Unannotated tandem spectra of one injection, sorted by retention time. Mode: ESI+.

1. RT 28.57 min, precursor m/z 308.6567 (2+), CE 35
'299.625' '35'
'291.357' '94'
'290.130' '78'
'265.138' '84'
'262.163' '41'
'252.167' '16'
'242.371' '29'
'238.186' '18'
'237.397' '66'
'234.168' '19'
'222.884' '26'
'221.231' '13'
'182.206' '18'
'178.905' '100'
'163.911' '24'
'145.895' '28'
'133.082' '29'
'111.696' '31'

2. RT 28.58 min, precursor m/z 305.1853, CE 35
'234.108' '100'

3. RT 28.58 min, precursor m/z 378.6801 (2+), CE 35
'362.430' '7'
'361.298' '30'
'360.040' '4'
'305.199' '100'
'234.089' '6'
'129.094' '19'
'111.887' '5'

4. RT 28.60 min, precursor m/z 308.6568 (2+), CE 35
'385.155' '22'
'322.355' '100'
'299.476' '59'
'291.253' '84'
'290.276' '86'
'278.102' '21'
'265.052' '15'
'263.170' '15'
'249.253' '13'
'237.338' '32'
'236.263' '18'
'235.041' '16'
'180.277' '12'
'179.111' '42'
'168.997' '20'
'134.128' '15'
'133.141' '58'
'131.950' '62'

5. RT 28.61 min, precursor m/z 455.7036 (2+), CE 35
'438.298' '31'
'437.192' '57'
'428.346' '31'
'411.658' '100'
'252.266' '28'
'244.151' '90'
'234.185' '24'
'227.023' '19'
'199.079' '21'

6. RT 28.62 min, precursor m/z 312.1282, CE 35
'276.959' '100'
'259.073' '4'
'249.106' '7'
'230.905' '20'

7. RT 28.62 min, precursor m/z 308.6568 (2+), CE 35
'322.302' '100'
'291.214' '8'
'276.982' '52'
'249.015' '4'
'230.969' '5'

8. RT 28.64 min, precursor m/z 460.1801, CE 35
'166.042' '100'

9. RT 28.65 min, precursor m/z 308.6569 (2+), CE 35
'485.877' '15'
'322.257' '100'
'290.147' '68'
'280.928' '9'
'277.022' '17'
'270.884' '9'
'253.247' '8'
'252.277' '14'
'237.337' '8'
'234.232' '20'
'231.160' '12'
'202.184' '14'
'184.584' '10'
'178.991' '53'
'165.169' '10'
'133.960' '23'
'133.118' '27'
'132.063' '52'

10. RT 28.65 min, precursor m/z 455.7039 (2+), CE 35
'446.901' '69'
'439.258' '21'
'437.355' '100'
'413.121' '62'
'412.353' '30'
'351.001' '21'
'323.212' '19'
'316.268' '32'
'287.441' '32'
'281.953' '21'
'264.963' '26'
'244.132' '25'

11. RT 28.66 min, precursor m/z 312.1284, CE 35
'276.866' '100'
'259.099' '4'
'248.875' '10'
'230.912' '21'

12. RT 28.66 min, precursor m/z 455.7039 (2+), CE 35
'589.580' '5'
'530.498' '6'
'438.310' '100'
'412.210' '19'
'410.247' '5'
'403.004' '15'
'335.200' '12'
'323.317' '25'
'322.396' '18'
'302.127' '5'
'244.206' '14'

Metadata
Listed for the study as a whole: Petroselinum crispum, blank sample
Mass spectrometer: LTQ-FT (Thermo Fisher Scientific)
This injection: tissue: root; organism: Petroselinum crispum; cultivar: Paramount
Project: LC-MS analysis of parsley
